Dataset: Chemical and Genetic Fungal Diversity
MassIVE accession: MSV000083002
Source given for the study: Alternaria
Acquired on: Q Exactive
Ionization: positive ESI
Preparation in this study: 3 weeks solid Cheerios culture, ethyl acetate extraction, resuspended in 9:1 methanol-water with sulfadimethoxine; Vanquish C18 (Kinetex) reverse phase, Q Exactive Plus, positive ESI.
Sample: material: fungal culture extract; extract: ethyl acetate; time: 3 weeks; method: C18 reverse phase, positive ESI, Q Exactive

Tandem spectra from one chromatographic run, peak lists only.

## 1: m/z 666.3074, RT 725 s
mz,intensity
666.3097,5
650.2830,5
649.2803,24
609.2562,18
608.2542,100

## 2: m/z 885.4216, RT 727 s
mz,intensity
650.2831,4
649.2802,17
609.2563,23
608.2542,100

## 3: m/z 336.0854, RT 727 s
mz,intensity
336.0852,48
314.0693,8
313.8922,17
313.0692,46
312.8952,10
295.8814,19
295.0583,30
294.8850,9
290.8762,33
290.0533,7
289.8793,19
288.8802,6
280.0229,8
272.8656,31
271.8690,15
270.8689,5
257.0065,9
255.8865,7
238.9960,32
233.9907,12
232.8704,29
231.8738,9
230.8741,8
229.9594,100
215.9802,6
211.0013,9
206.8912,10
187.9854,8

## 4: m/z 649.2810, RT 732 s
mz,intensity
649.2802,17
609.2564,21
608.2542,100

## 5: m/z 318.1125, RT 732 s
mz,intensity
318.1129,4
295.0966,13
290.0913,10
278.1752,100
272.0808,38
254.0700,5
140.0343,6

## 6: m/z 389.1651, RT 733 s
mz,intensity
389.1651,35
367.1527,13
367.1071,11
366.1491,100
348.1370,7
322.1591,5

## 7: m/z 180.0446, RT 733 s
mz,intensity
157.9739,7
157.0572,24
154.9903,6
152.9951,4
148.9617,5
148.0519,12
146.0510,5
139.9880,62
139.9643,6
139.0180,10
138.0915,5
131.9743,12
129.9791,8
124.0395,4
120.0445,11
116.9719,85
116.0020,26
113.9638,25
111.9684,19
98.9612,6
97.9914,53
72.9372,5
70.9419,4
57.0702,29
56.9651,100

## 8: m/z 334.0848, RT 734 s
mz,intensity
334.0847,45
311.0687,24
294.0611,9
293.0582,100
289.0558,4
288.0529,65
287.0561,4
271.0450,4
270.0423,66
252.0309,7
176.9844,5
158.9739,9

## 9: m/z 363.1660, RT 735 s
mz,intensity
363.1659,100
359.1656,7
358.1604,74
345.2050,5
341.1543,8
340.1499,77
339.1575,20
338.1519,5
322.1382,5
272.0811,5
123.0440,4
102.0912,4
95.0856,3
95.0491,4
81.0699,4

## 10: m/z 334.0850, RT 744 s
mz,intensity
334.0849,13
311.0688,24
294.0612,9
293.0583,100
289.0560,5
288.0530,68
271.0451,5
270.0424,67
252.0311,7
158.9740,10

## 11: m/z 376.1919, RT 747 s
mz,intensity
376.1920,13
336.1705,18
335.1664,100
334.1580,15
333.1508,21
331.1357,5
311.8558,5
306.8492,4
288.8406,4
207.0980,4
177.0884,6
69.0700,4
